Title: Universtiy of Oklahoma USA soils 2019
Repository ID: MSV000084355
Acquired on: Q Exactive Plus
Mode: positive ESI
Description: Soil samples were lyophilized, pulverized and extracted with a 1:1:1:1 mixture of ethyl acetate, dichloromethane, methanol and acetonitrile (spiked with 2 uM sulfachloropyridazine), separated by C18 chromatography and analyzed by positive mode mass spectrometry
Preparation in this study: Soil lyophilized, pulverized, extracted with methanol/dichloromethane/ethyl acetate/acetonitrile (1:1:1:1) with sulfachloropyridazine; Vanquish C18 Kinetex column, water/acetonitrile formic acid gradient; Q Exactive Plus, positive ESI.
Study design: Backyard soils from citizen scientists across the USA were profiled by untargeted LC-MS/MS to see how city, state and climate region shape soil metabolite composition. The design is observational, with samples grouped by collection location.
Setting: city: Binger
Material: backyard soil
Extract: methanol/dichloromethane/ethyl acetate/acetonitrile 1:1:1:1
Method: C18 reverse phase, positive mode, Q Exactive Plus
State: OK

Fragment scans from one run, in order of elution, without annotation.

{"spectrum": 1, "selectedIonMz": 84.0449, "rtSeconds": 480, "mzs": [84.045, 56.050], "intensities": [100, 22]}

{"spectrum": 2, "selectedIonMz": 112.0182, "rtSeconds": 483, "mzs": [89.002, 98.008, 112.018, 88.005, 79.997, 70.066, 77.013, 97.010, 69.070], "intensities": [100, 60, 29, 7, 4, 3, 3, 2, 2]}

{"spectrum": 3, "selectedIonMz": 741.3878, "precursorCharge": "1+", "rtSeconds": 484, "mzs": [335.152, 358.168, 353.163, 695.386, 317.140, 435.206, 665.370, 403.179, 145.016, 387.182], "intensities": [100, 29, 23, 17, 11, 7, 6, 5, 2, 2]}

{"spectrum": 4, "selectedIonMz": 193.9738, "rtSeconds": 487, "mzs": [135.044, 58.066, 107.049, 176.071], "intensities": [100, 24, 18, 4]}

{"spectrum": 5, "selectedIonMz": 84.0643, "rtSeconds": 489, "mzs": [56.050], "intensities": [100]}

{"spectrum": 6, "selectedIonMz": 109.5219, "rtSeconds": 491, "mzs": [87.004, 98.014, 77.999, 96.010, 69.045, 72.938, 86.007, 74.998, 90.948, 71.941], "intensities": [100, 12, 12, 12, 9, 5, 4, 4, 3, 3]}

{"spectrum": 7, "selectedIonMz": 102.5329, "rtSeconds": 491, "mzs": [56.965, 79.018, 88.024, 70.013, 60.045, 59.061], "intensities": [100, 40, 28, 10, 3, 3]}

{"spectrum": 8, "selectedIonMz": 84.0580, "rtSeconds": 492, "mzs": [84.056, 56.050, 50.904], "intensities": [100, 60, 3]}

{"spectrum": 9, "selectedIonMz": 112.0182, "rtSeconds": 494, "mzs": [89.002, 98.008, 112.018, 88.005, 70.066, 79.997, 59.931, 101.012, 97.010], "intensities": [100, 65, 30, 6, 6, 3, 2, 2, 2]}

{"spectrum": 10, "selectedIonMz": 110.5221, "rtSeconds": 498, "mzs": [88.005, 87.004, 97.010, 69.045, 96.010, 99.014, 77.999, 93.045, 79.000, 70.066], "intensities": [100, 59, 56, 12, 6, 6, 5, 5, 4, 4]}

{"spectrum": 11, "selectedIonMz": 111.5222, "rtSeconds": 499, "mzs": [88.005, 97.010, 89.002, 98.008, 70.066, 100.013], "intensities": [100, 62, 43, 23, 8, 2]}

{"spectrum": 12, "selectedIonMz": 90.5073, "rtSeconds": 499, "mzs": [72.081, 71.248, 80.642, 72.845, 51.340, 74.252], "intensities": [100, 10, 5, 5, 5, 5]}

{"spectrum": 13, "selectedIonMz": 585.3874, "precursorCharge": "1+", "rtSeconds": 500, "mzs": [585.387, 421.256, 335.196, 171.065, 153.055, 205.170, 125.060, 71.086, 309.131, 361.237], "intensities": [100, 76, 15, 14, 12, 5, 4, 4, 3, 3]}

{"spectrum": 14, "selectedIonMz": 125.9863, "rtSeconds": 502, "mzs": [84.960, 102.971, 125.986, 85.077, 56.966, 84.056, 120.982, 68.050], "intensities": [100, 18, 11, 7, 3, 3, 2, 2]}

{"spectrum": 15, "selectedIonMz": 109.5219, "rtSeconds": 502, "mzs": [87.004, 98.014, 96.010, 69.045, 77.999, 86.007, 74.998, 72.938, 93.045, 67.055], "intensities": [100, 17, 16, 13, 12, 7, 5, 5, 4, 4]}

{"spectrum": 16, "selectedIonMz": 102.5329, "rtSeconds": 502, "mzs": [56.965, 79.018, 88.023, 70.013, 60.045, 59.061, 72.081], "intensities": [100, 35, 23, 10, 3, 3, 2]}

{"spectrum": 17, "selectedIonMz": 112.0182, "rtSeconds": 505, "mzs": [89.002, 98.008, 112.018, 69.910, 88.005, 101.011, 79.997, 100.012], "intensities": [100, 53, 32, 10, 8, 7, 4, 2]}

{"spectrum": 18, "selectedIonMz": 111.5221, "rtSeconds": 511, "mzs": [88.005, 97.010, 89.002, 98.008, 78.999, 70.066, 100.013, 57.935, 106.015, 79.997], "intensities": [100, 56, 39, 28, 7, 7, 5, 5, 5, 2]}

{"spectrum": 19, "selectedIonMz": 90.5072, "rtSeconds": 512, "mzs": [72.081, 70.066, 88.105], "intensities": [100, 6, 4]}

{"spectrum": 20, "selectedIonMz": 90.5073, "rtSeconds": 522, "mzs": [72.081, 65.039, 59.995], "intensities": [100, 5, 4]}

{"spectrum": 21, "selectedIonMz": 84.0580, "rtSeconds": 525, "mzs": [84.056, 56.050, 57.053, 67.055], "intensities": [100, 46, 17, 3]}

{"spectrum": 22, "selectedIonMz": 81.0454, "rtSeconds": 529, "mzs": [54.035, 81.045, 79.055, 53.039], "intensities": [100, 85, 17, 7]}

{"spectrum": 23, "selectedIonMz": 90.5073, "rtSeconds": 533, "mzs": [72.081, 70.066, 65.930], "intensities": [100, 5, 4]}

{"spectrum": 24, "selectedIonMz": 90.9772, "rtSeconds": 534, "mzs": [65.039, 57.889, 54.017], "intensities": [100, 71, 69]}

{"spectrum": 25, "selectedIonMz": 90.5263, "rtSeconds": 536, "mzs": [72.081, 72.001, 52.037], "intensities": [100, 6, 5]}

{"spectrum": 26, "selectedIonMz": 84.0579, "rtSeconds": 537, "mzs": [84.056, 56.050, 57.054, 54.022], "intensities": [100, 39, 27, 2]}

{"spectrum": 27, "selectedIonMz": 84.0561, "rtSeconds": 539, "mzs": [84.056, 56.050, 57.054, 63.911], "intensities": [100, 48, 33, 2]}

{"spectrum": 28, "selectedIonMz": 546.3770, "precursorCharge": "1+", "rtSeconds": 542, "mzs": [546.377, 293.172, 222.113, 181.047, 391.284, 81.070, 434.250, 180.126, 501.842], "intensities": [100, 34, 14, 7, 4, 4, 4, 3, 3]}

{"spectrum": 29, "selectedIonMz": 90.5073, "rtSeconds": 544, "mzs": [72.081, 71.035, 70.066, 74.873], "intensities": [100, 13, 9, 6]}

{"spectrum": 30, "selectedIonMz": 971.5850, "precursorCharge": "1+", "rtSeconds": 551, "mzs": [938.586, 971.583, 219.174, 369.203, 301.177, 677.388, 897.514, 734.435, 694.366, 733.424], "intensities": [100, 95, 41, 35, 22, 16, 16, 15, 12, 11]}

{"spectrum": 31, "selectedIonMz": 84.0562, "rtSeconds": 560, "mzs": [57.054, 84.056, 56.050, 70.952], "intensities": [100, 58, 55, 2]}

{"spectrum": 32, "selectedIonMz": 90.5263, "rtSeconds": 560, "mzs": [72.081, 70.066, 72.961, 83.892], "intensities": [100, 7, 5, 4]}

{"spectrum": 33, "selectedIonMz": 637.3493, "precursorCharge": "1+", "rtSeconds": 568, "mzs": [107.049, 637.348, 415.175, 163.111, 83.050, 471.237, 149.060, 57.071, 577.459, 563.228], "intensities": [100, 44, 34, 20, 18, 11, 8, 6, 5, 5]}

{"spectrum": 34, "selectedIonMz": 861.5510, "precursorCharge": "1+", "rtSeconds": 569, "mzs": [163.112, 107.049, 415.174, 471.237, 527.300, 83.050, 149.060, 147.080, 861.548, 219.174], "intensities": [100, 73, 41, 25, 25, 24, 21, 17, 15, 12]}

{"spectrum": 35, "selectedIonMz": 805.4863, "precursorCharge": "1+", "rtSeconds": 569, "mzs": [163.112, 107.049, 415.174, 83.050, 471.237, 149.060, 527.300, 147.080, 563.226, 159.080], "intensities": [100, 70, 35, 22, 22, 21, 20, 17, 9, 6]}

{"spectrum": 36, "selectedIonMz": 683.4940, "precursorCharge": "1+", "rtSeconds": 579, "mzs": [519.365, 683.496, 308.149, 407.240, 335.220, 244.133, 216.138, 262.143, 364.211, 234.149], "intensities": [100, 74, 73, 17, 17, 14, 14, 14, 14, 9]}

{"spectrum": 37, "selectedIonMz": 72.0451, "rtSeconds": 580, "mzs": [55.055, 72.045, 57.058, 55.019, 56.050, 54.035], "intensities": [100, 53, 33, 7, 6, 4]}

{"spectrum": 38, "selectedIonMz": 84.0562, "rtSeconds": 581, "mzs": [57.054, 56.050, 84.056, 67.030], "intensities": [100, 53, 49, 2]}

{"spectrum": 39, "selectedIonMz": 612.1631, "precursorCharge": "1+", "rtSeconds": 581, "mzs": [299.061, 225.043, 355.069, 91.058, 223.063, 283.029, 285.009, 297.082, 73.047, 227.023], "intensities": [100, 96, 57, 45, 41, 25, 23, 22, 18, 17]}

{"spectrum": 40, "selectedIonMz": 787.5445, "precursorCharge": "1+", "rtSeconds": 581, "mzs": [787.539, 57.071, 305.149, 727.519, 277.154, 231.148, 193.133, 259.143, 249.159, 485.339], "intensities": [100, 44, 34, 34, 30, 28, 20, 18, 18, 15]}

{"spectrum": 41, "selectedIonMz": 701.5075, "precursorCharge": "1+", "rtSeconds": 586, "mzs": [701.507, 459.319, 375.189, 376.173, 302.173, 431.253, 589.380, 347.194, 348.178, 320.184], "intensities": [100, 24, 19, 9, 7, 7, 6, 3, 3, 3]}

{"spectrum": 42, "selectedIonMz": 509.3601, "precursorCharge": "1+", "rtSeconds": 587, "mzs": [509.359, 397.234, 285.109, 328.331, 442.716, 327.129, 59.941], "intensities": [100, 10, 2, 1, 1, 1, 1]}

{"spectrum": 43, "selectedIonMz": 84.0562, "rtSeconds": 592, "mzs": [57.054, 56.050, 84.056, 67.055], "intensities": [100, 54, 52, 3]}

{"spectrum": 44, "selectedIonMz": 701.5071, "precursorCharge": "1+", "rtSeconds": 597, "mzs": [701.506, 459.318, 375.188, 431.251, 376.172, 589.384, 488.301, 320.181, 487.313, 319.128], "intensities": [100, 16, 11, 7, 7, 6, 3, 2, 2, 2]}

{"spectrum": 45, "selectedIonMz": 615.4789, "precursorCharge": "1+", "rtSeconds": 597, "mzs": [177.088, 193.120, 337.233, 469.349, 497.379, 309.204, 96.056, 179.104, 57.071, 209.150], "intensities": [100, 52, 19, 18, 10, 10, 7, 6, 6, 3]}

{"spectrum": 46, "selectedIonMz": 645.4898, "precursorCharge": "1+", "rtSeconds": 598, "mzs": [177.088, 193.119, 337.234, 309.202, 265.177, 469.348, 179.104, 57.071, 209.150, 69.046], "intensities": [100, 50, 17, 16, 15, 14, 9, 4, 3, 3]}

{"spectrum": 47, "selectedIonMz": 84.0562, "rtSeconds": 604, "mzs": [57.054, 84.056, 56.050, 67.030, 67.055], "intensities": [100, 69, 58, 4, 3]}

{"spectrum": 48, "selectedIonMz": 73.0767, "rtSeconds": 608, "mzs": [73.077, 56.050, 56.058, 71.518], "intensities": [100, 56, 8, 2]}

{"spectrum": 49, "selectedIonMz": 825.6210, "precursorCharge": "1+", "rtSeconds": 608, "mzs": [352.175, 334.164, 242.153, 288.159, 270.148, 260.164, 316.154, 306.169, 464.300, 243.138], "intensities": [100, 56, 23, 19, 15, 13, 11, 10, 9, 8]}

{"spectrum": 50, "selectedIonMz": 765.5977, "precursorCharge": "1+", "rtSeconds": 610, "mzs": [308.149, 216.138, 244.133, 326.158, 290.138, 58.066, 234.148, 189.128, 280.154, 161.059], "intensities": [100, 17, 16, 15, 11, 11, 7, 6, 4, 3]}

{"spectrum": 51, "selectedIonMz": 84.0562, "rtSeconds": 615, "mzs": [57.054, 84.056, 56.050, 67.030, 67.055], "intensities": [100, 68, 56, 6, 4]}

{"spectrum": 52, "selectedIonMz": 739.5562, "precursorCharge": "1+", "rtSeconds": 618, "mzs": [575.427, 308.148, 463.303, 216.138, 391.281, 244.133, 188.144, 262.144, 326.159, 351.178], "intensities": [100, 93, 29, 16, 13, 13, 11, 10, 10, 6]}

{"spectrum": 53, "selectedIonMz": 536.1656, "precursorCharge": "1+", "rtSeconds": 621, "mzs": [299.061, 91.058, 167.055, 149.045, 344.975, 73.047, 283.030, 415.037, 266.999, 114.074], "intensities": [100, 39, 38, 20, 20, 18, 18, 16, 13, 13]}

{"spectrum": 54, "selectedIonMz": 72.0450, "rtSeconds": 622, "mzs": [55.055, 72.045, 57.058, 55.019, 56.050, 70.066, 53.039, 54.035], "intensities": [100, 46, 40, 13, 8, 6, 4, 4]}

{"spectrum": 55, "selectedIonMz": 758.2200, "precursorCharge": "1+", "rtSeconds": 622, "mzs": [299.061, 91.058, 167.055, 73.047, 114.073, 225.043, 359.028, 149.045, 239.094, 429.088], "intensities": [100, 95, 49, 45, 38, 35, 32, 31, 27, 25]}

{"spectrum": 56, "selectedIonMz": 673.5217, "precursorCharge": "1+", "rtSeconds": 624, "mzs": [177.088, 193.119, 337.234, 265.177, 497.380, 425.323, 96.056, 179.104, 57.071, 209.151], "intensities": [100, 55, 33, 19, 17, 9, 9, 6, 5, 3]}

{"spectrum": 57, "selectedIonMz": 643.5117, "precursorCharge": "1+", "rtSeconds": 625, "mzs": [177.088, 193.119, 337.234, 497.381, 179.103, 57.071, 96.056, 209.150, 409.293, 58.066], "intensities": [100, 62, 33, 24, 8, 7, 7, 5, 5, 4]}

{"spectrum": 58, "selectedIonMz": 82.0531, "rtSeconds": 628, "mzs": [55.038, 54.035, 82.053, 67.042, 67.030, 80.050, 56.050, 65.039], "intensities": [100, 44, 23, 14, 4, 3, 3, 2]}

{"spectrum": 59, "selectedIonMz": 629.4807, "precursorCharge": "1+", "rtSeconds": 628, "mzs": [586.438, 474.312, 418.249, 250.062, 306.124, 530.377, 362.188, 57.071, 170.037, 226.099], "intensities": [100, 86, 81, 73, 62, 60, 51, 30, 7, 7]}

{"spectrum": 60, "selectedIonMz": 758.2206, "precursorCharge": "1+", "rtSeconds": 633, "mzs": [299.061, 91.058, 73.047, 167.055, 114.073, 225.043, 149.045, 359.028, 239.095, 344.976], "intensities": [100, 96, 49, 48, 35, 34, 30, 28, 23, 20]}
